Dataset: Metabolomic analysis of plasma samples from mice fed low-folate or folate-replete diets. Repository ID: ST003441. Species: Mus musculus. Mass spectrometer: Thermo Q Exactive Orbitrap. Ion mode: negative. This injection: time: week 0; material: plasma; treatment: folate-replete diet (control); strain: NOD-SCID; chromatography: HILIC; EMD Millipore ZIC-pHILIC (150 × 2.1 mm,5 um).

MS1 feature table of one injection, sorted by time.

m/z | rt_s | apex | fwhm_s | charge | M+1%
186.972 | 1075 | 8.5e4 | 16 | - | -
76.200 | 1075 | 8.4e4 | 10 | - | -
754.088 | 1076 | 4.4e5 | 12 | - | -
295.406 | 1076 | 4.4e5 | 15 | - | -
802.742 | 1076 | 3.6e5 | 17 | - | -
613.302 | 1076 | 3.1e5 | 15 | - | -
772.250 | 1076 | 3.1e5 | 13 | 2 | 79
683.444 | 1076 | 3.0e5 | 23 | - | -
362.892 | 1076 | 2.1e5 | 17 | - | -
100.002 | 1076 | 1.8e5 | 12 | - | -
82.973 | 1076 | 1.4e5 | 17 | - | -
100.219 | 1076 | 1.1e5 | 15 | - | -
87.974 | 1076 | 6.2e4 | 9 | - | -
256.927 | 1077 | 3.5e5 | 17 | - | -
739.263 | 1077 | 3.4e5 | 13 | 2 | 69
633.297 | 1077 | 3.2e5 | 13 | 2 | 64
270.929 | 1077 | 2.8e5 | 14 | - | -
719.267 | 1077 | 2.8e5 | 14 | 2 | 142
156.955 | 1077 | 2.2e5 | 18 | - | -
692.785 | 1077 | 1.9e5 | 15 | - | -
402.885 | 1077 | 1.5e5 | 13 | - | -
696.776 | 1077 | 1.5e5 | 15 | - | -
707.773 | 1077 | 1.3e5 | 16 | - | -
449.861 | 1077 | 1.2e5 | 13 | - | -
83.726 | 1077 | 1.1e5 | 18 | - | -
73.978 | 1077 | 1.0e5 | 20 | - | -
85.752 | 1077 | 7.6e4 | 14 | - | -
269.928 | 1078 | 3.7e5 | 20 | - | -
666.283 | 1078 | 3.6e5 | 12 | 2 | 72
860.052 | 1078 | 3.6e5 | 8 | - | -
950.692 | 1078 | 3.4e5 | 16 | - | -
732.095 | 1078 | 3.2e5 | 9 | - | -
303.910 | 1078 | 2.8e5 | 9 | - | -
825.231 | 1078 | 2.6e5 | 15 | - | -
163.015 | 1078 | 2.4e5 | 18 | - | -
654.791 | 1078 | 2.2e5 | 13 | - | -
162.951 | 1078 | 2.2e5 | 18 | - | -
686.782 | 1078 | 2.0e5 | 14 | - | -
229.023 | 1078 | 1.9e5 | 14 | - | -
296.920 | 1078 | 1.9e5 | 10 | - | -
878.214 | 1078 | 1.4e5 | 18 | - | -
356.905 | 1078 | 1.1e5 | 20 | - | -
838.396 | 1078 | 9.8e4 | 15 | - | -
183.984 | 1078 | 9.1e4 | 16 | - | -
369.387 | 1078 | 8.3e4 | 12 | - | -
294.890 | 1079 | 3.4e5 | 17 | - | -
294.887 | 1079 | 3.3e5 | 17 | - | -
190.955 | 1079 | 3.1e5 | 20 | - | -
792.246 | 1079 | 3.0e5 | 12 | - | -
334.881 | 1079 | 2.9e5 | 17 | - | -
580.314 | 1079 | 2.9e5 | 17 | - | -
314.919 | 1079 | 2.7e5 | 16 | - | -
866.723 | 1079 | 1.7e5 | 9 | - | -
123.004 | 1079 | 1.4e5 | 15 | - | -
189.008 | 1079 | 1.2e5 | 13 | - | -
188.956 | 1079 | 1.1e5 | 12 | - | -
286.891 | 1079 | 9.6e4 | 7 | - | -
70.313 | 1079 | 9.2e4 | 15 | - | -
277.925 | 1080 | 4.7e5 | 15 | - | -
134.973 | 1080 | 3.4e5 | 22 | - | -
334.918 | 1080 | 2.8e5 | 18 | - | -
334.914 | 1080 | 2.2e5 | 10 | - | -
164.978 | 1080 | 1.9e5 | 17 | - | -
315.402 | 1080 | 1.6e5 | 17 | - | -
180.927 | 1080 | 1.0e5 | 16 | - | -
165.974 | 1080 | 9.3e4 | 20 | - | -
140.984 | 1080 | 7.9e4 | 15 | - | -
94.982 | 1080 | 6.2e4 | 9 | - | -
145.979 | 1080 | 6.1e4 | 9 | - | -
124.972 | 1082 | 3.5e5 | 21 | - | -
789.408 | 1082 | 3.4e5 | 15 | - | -
767.418 | 1082 | 2.8e5 | 30 | - | -
185.976 | 1082 | 1.1e5 | 15 | - | -
803.074 | 1082 | 1.1e5 | 15 | - | -
312.924 | 1082 | 1.0e5 | 8 | - | -
162.907 | 1083 | 1.9e5 | 21 | - | -
228.843 | 1083 | 1.5e5 | 8 | - | -
100.987 | 1083 | 1.2e5 | 17 | - | -
122.932 | 1083 | 1.0e5 | 17 | - | -
372.894 | 1083 | 9.3e4 | 9 | - | -
222.915 | 1083 | 8.2e4 | 16 | - | -
122.972 | 1084 | 2.4e5 | 9 | - | -
838.063 | 1084 | 2.3e5 | 30 | - | -
163.017 | 1084 | 1.1e5 | 14 | - | -
966.016 | 1084 | 1.0e5 | 9 | - | -
860.386 | 1084 | 8.9e4 | 8 | - | -
162.936 | 1084 | 7.7e4 | 5 | - | -
162.983 | 1084 | 7.3e4 | 7 | - | -
138.999 | 1084 | 5.8e4 | 6 | - | -
895.373 | 1085 | 2.1e5 | 8 | - | -
825.064 | 1085 | 8.1e4 | 14 | - | -
754.421 | 1086 | 1.0e5 | 5 | - | -
328.880 | 1086 | 4.4e4 | 10 | - | -
266.930 | 1087 | 1.0e5 | 16 | - | -
944.027 | 1087 | 7.0e4 | 10 | - | -
135.045 | 1087 | 6.9e4 | 7 | - | -
306.922 | 1087 | 6.5e4 | 12 | - | -
162.969 | 1089 | 1.4e5 | 8 | - | -
125.900 | 1089 | 7.9e4 | 14 | - | -
246.930 | 1089 | 7.2e4 | 10 | - | -
873.716 | 1089 | 5.5e4 | 9 | - | -
789.742 | 1090 | 8.3e4 | 8 | - | -
317.922 | 1090 | 7.4e4 | 12 | - | -
845.730 | 1090 | 5.1e4 | 5 | - | -
490.859 | 1091 | 1.9e5 | 14 | - | -
677.792 | 1091 | 1.2e5 | 12 | - | -
819.404 | 1091 | 8.2e4 | 12 | - | -
868.058 | 1091 | 8.1e4 | 6 | - | -
748.763 | 1091 | 7.4e4 | 5 | - | -
206.047 | 1091 | 6.6e4 | 14 | - | -
383.894 | 1091 | 5.7e4 | 13 | - | -
778.760 | 1091 | 5.1e4 | 6 | - | -
424.888 | 1092 | 2.6e5 | 13 | - | -
359.896 | 1092 | 2.3e5 | 12 | - | -
763.762 | 1092 | 1.4e5 | 8 | - | -
730.774 | 1092 | 1.2e5 | 8 | - | -
783.758 | 1092 | 1.1e5 | 8 | - | -
816.743 | 1092 | 1.1e5 | 7 | - | -
624.809 | 1092 | 1.0e5 | 11 | - | -
784.084 | 1092 | 7.3e4 | 8 | - | -
797.414 | 1092 | 6.2e4 | 11 | - | -
393.384 | 1092 | 4.9e4 | 5 | - | -
138.942 | 1093 | 4.7e5 | 5 | - | -
252.951 | 1093 | 3.6e5 | 11 | - | -
392.882 | 1093 | 2.7e5 | 12 | - | -
339.900 | 1093 | 2.6e5 | 12 | - | -
657.794 | 1093 | 1.3e5 | 9 | - | -
530.851 | 1093 | 1.2e5 | 11 | - | -
551.828 | 1093 | 1.2e5 | 8 | - | -
710.778 | 1093 | 1.1e5 | 9 | - | -
693.766 | 1093 | 1.1e5 | 7 | 1 | 24
673.771 | 1093 | 1.0e5 | 8 | - | -
604.811 | 1093 | 9.8e4 | 11 | - | -
836.741 | 1093 | 9.2e4 | 8 | - | -
571.825 | 1093 | 8.5e4 | 9 | - | -
869.726 | 1093 | 7.6e4 | 8 | - | -
587.799 | 1093 | 7.0e4 | 11 | - | -
889.721 | 1093 | 6.2e4 | 6 | - | -
775.770 | 1093 | 6.0e4 | 7 | - | -
194.906 | 1093 | 4.7e4 | 7 | - | -
340.401 | 1093 | 4.4e4 | 6 | - | -
116.960 | 1094 | 4.7e5 | 5 | - | -
596.824 | 1094 | 1.8e5 | 11 | - | -
808.757 | 1094 | 1.8e5 | 9 | - | -
355.874 | 1094 | 1.4e5 | 8 | - | -
702.792 | 1094 | 1.2e5 | 7 | - | -
914.723 | 1094 | 1.2e5 | 9 | - | -
286.917 | 1094 | 1.2e5 | 11 | - | -
562.801 | 1094 | 1.1e5 | 11 | - | -
116.929 | 1094 | 9.1e4 | 19 | - | -
799.732 | 1094 | 8.5e4 | 9 | - | -
640.783 | 1094 | 7.5e4 | 8 | - | -
779.735 | 1094 | 6.7e4 | 8 | - | -
852.715 | 1094 | 6.3e4 | 12 | - | -
832.714 | 1094 | 5.5e4 | 8 | - | -
885.699 | 1094 | 5.3e4 | 5 | - | -
456.835 | 1096 | 3.3e5 | 12 | - | -
408.856 | 1096 | 2.2e5 | 11 | - | -
840.706 | 1096 | 1.6e5 | 8 | 1 | 13
375.870 | 1096 | 1.3e5 | 8 | - | -
302.949 | 1096 | 1.1e5 | 11 | - | -
296.941 | 1096 | 1.1e5 | 12 | - | -
726.751 | 1096 | 9.1e4 | 6 | - | -
946.671 | 1096 | 8.4e4 | 8 | - | -
567.803 | 1096 | 8.2e4 | 8 | - | -
351.909 | 1096 | 7.4e4 | 6 | - | -
620.786 | 1096 | 7.2e4 | 12 | - | -
543.841 | 1096 | 6.5e4 | 6 | - | -
898.748 | 1096 | 5.1e4 | 6 | - | -
648.770 | 1096 | 5.1e4 | 8 | - | -
722.786 | 1096 | 4.7e4 | 8 | - | -
830.053 | 1096 | 4.6e4 | 8 | - | -
807.719 | 1096 | 4.0e4 | 6 | - | -
628.774 | 1097 | 1.5e5 | 10 | - | -
734.738 | 1097 | 1.0e5 | 10 | 1 | 26
211.958 | 1097 | 1.0e5 | 18 | - | -
145.986 | 1097 | 1.0e5 | 16 | - | -
746.748 | 1097 | 7.7e4 | 11 | - | -
787.722 | 1097 | 5.9e4 | 8 | - | -
792.782 | 1097 | 5.8e4 | 7 | - | -
408.914 | 1097 | 5.8e4 | 11 | - | -
681.757 | 1097 | 5.7e4 | 7 | - | -
580.850 | 1097 | 5.0e4 | 8 | - | -
701.753 | 1097 | 4.9e4 | 6 | - | -
383.857 | 1097 | 4.9e4 | 5 | - | -
754.736 | 1097 | 4.7e4 | 6 | - | -
81.015 | 1097 | 4.4e4 | 24 | - | -
331.913 | 1097 | 4.3e4 | 5 | - | -
474.886 | 1097 | 4.1e4 | 10 | - | -
284.899 | 1097 | 4.1e4 | 11 | - | -
522.807 | 1098 | 1.7e5 | 13 | - | -
368.921 | 1098 | 9.1e4 | 10 | - | -
262.956 | 1098 | 8.3e4 | 11 | - | -
363.860 | 1098 | 5.9e4 | 7 | - | -
595.787 | 1098 | 5.2e4 | 7 | - | -
236.977 | 1098 | 5.2e4 | 12 | - | -
328.889 | 1098 | 4.0e4 | 11 | - | -
196.985 | 1099 | 1.7e5 | 13 | - | -
750.714 | 1099 | 1.0e5 | 7 | - | -
644.748 | 1099 | 9.2e4 | 10 | - | -
856.680 | 1099 | 8.8e4 | 7 | - | -
578.775 | 1099 | 8.4e4 | 12 | - | -
424.830 | 1099 | 7.4e4 | 8 | 1 | 41
766.688 | 1099 | 6.2e4 | 10 | - | -
288.896 | 1099 | 6.2e4 | 11 | - | -
469.825 | 1099 | 5.7e4 | 5 | - | -
575.790 | 1099 | 5.3e4 | 6 | - | -
477.812 | 1099 | 5.0e4 | 8 | - | -
603.773 | 1099 | 4.6e4 | 5 | - | -
461.838 | 1099 | 4.5e4 | 11 | - | -
591.764 | 1099 | 4.0e4 | 6 | - | -
409.856 | 1099 | 4.0e4 | 7 | - | -
125.005 | 1100 | 1.9e5 | 13 | - | -
131.013 | 1100 | 1.8e5 | 13 | - | -
106.994 | 1100 | 1.4e5 | 18 | - | -
538.781 | 1100 | 1.4e5 | 13 | 1 | 14
660.721 | 1100 | 6.4e4 | 12 | 1 | 36
872.654 | 1100 | 5.2e4 | 7 | - | -
293.904 | 1100 | 5.0e4 | 12 | - | -
130.012 | 1100 | 4.1e4 | 12 | - | -
366.845 | 1102 | 4.2e5 | 17 | - | -
432.817 | 1102 | 3.4e5 | 13 | 1 | 8
472.809 | 1102 | 1.7e5 | 14 | - | -
180.933 | 1102 | 7.2e4 | 19 | - | -
594.749 | 1102 | 6.3e4 | 23 | - | -
352.869 | 1102 | 6.0e4 | 14 | - | -
184.930 | 1102 | 4.8e4 | 18 | - | -
888.627 | 1102 | 4.0e4 | 11 | - | -
200.942 | 1103 | 4.1e5 | 19 | - | -
246.904 | 1103 | 1.5e5 | 19 | - | -
230.931 | 1103 | 7.0e4 | 16 | - | -
493.786 | 1103 | 6.0e4 | 10 | 1 | 51
158.951 | 1103 | 5.5e4 | 18 | - | -
485.799 | 1103 | 4.6e4 | 11 | - | -
116.955 | 1103 | 4.4e4 | 5 | - | -
904.600 | 1103 | 4.4e4 | 8 | - | -
448.791 | 1104 | 3.1e5 | 27 | - | -
328.850 | 1104 | 1.3e5 | 17 | - | -
554.757 | 1104 | 1.1e5 | 28 | - | -
368.843 | 1104 | 8.1e4 | 14 | - | -
798.636 | 1104 | 6.4e4 | 22 | - | -
676.697 | 1104 | 6.2e4 | 25 | 1 | 52
161.960 | 1104 | 6.0e4 | 13 | - | -
164.959 | 1104 | 5.9e4 | 14 | - | -
304.870 | 1104 | 5.8e4 | 17 | - | -
474.807 | 1104 | 4.3e4 | 25 | - | -
245.910 | 1104 | 4.2e4 | 14 | - | -
440.804 | 1104 | 4.0e4 | 8 | - | -
488.783 | 1105 | 1.6e5 | 28 | - | -
570.730 | 1105 | 1.2e5 | 23 | - | -
117.963 | 1105 | 6.6e4 | 19 | - | -
782.661 | 1105 | 6.4e4 | 14 | - | -
692.671 | 1105 | 6.1e4 | 21 | - | -
490.781 | 1105 | 4.8e4 | 27 | - | -
222.924 | 1106 | 4.4e5 | 14 | - | -
358.800 | 1106 | 4.0e5 | 14 | - | -
382.819 | 1106 | 3.6e5 | 24 | - | -
194.909 | 1106 | 1.9e5 | 14 | - | -
278.852 | 1106 | 1.8e5 | 14 | - | -
504.757 | 1106 | 1.3e5 | 24 | - | -
320.844 | 1106 | 1.0e5 | 14 | - | -
384.817 | 1106 | 8.9e4 | 22 | - | -
227.932 | 1106 | 8.5e4 | 17 | - | -
450.789 | 1106 | 7.6e4 | 25 | - | -
224.922 | 1106 | 5.9e4 | 14 | - | -
610.724 | 1106 | 5.3e4 | 25 | - | -
238.898 | 1106 | 5.0e4 | 13 | - | -
116.955 | 1106 | 4.7e4 | 16 | - | -
626.698 | 1106 | 4.2e4 | 22 | - | -
254.872 | 1106 | 4.2e4 | 11 | - | -
501.773 | 1106 | 3.9e4 | 25 | - | -
292.828 | 1108 | 3.2e5 | 12 | - | -
398.793 | 1108 | 2.5e5 | 19 | - | -
464.765 | 1108 | 2.3e5 | 23 | - | -
216.916 | 1108 | 2.2e5 | 14 | - | -
480.738 | 1108 | 1.7e5 | 17 | - | -
125.900 | 1108 | 1.3e5 | 53 | - | -
414.767 | 1108 | 1.3e5 | 16 | - | -
360.798 | 1108 | 1.1e5 | 13 | - | -
243.906 | 1108 | 6.1e4 | 16 | - | -
536.705 | 1108 | 5.7e4 | 16 | - | -
141.974 | 1108 | 5.4e4 | 16 | - | -
376.772 | 1108 | 5.0e4 | 13 | - | -
814.609 | 1108 | 4.3e4 | 19 | - | -
118.958 | 1109 | 4.9e5 | 16 | - | -
172.926 | 1109 | 1.5e5 | 14 | - | -
374.774 | 1109 | 1.4e5 | 12 | - | -
156.914 | 1109 | 1.3e5 | 13 | - | -
97.984 | 1109 | 1.1e5 | 17 | - | -
294.826 | 1109 | 1.0e5 | 11 | - | -
466.763 | 1109 | 7.6e4 | 19 | - | -
118.964 | 1109 | 6.7e4 | 17 | - | -
506.755 | 1109 | 5.4e4 | 21 | - | -
416.765 | 1109 | 4.9e4 | 13 | - | -
522.729 | 1109 | 4.2e4 | 17 | - | -
309.878 | 1109 | 4.1e4 | 14 | - | -
325.852 | 1109 | 3.9e4 | 11 | - | -
74.968 | 1110 | 1.7e5 | 16 | - | -
520.731 | 1110 | 1.1e5 | 17 | - | -
336.818 | 1110 | 8.5e4 | 13 | - | -
172.918 | 1110 | 4.7e4 | 17 | - | -
496.712 | 1111 | 8.5e4 | 12 | - | -
400.791 | 1111 | 8.1e4 | 18 | - | -
602.678 | 1111 | 5.4e4 | 17 | - | -
708.645 | 1111 | 4.8e4 | 17 | - | -
586.704 | 1112 | 8.7e4 | 19 | - | -
482.737 | 1112 | 5.8e4 | 18 | - | -
94.993 | 1120 | 2.1e5 | 40 | - | -
94.993 | 1129 | 2.3e5 | 9 | - | -
114.936 | 1139 | 6.2e4 | 11 | - | -
80.965 | 1140 | 2.0e5 | 12 | - | -
160.910 | 1145 | 3.9e4 | 41 | - | -
80.965 | 1148 | 2.1e5 | 7 | - | -
139.007 | 1148 | 1.4e5 | 39 | - | -
80.965 | 1155 | 2.5e5 | 21 | - | -
94.993 | 1159 | 2.5e5 | 6 | - | -
122.968 | 1159 | 1.6e5 | 6 | - | -
139.007 | 1162 | 1.5e5 | 15 | - | -
114.936 | 1165 | 6.6e4 | 24 | - | -
114.936 | 1177 | 6.5e4 | 30 | - | -
95.980 | 1179 | 1.7e5 | 12 | - | -
80.965 | 1182 | 2.2e5 | 12 | - | -
139.007 | 1182 | 1.6e5 | 5 | - | -
116.929 | 1182 | 1.5e5 | 63 | - | -
94.993 | 1186 | 3.1e5 | 22 | - | -
139.007 | 1188 | 1.7e5 | 6 | - | -
94.993 | 1193 | 3.0e5 | 6 | - | -
95.980 | 1193 | 1.7e5 | 10 | - | -
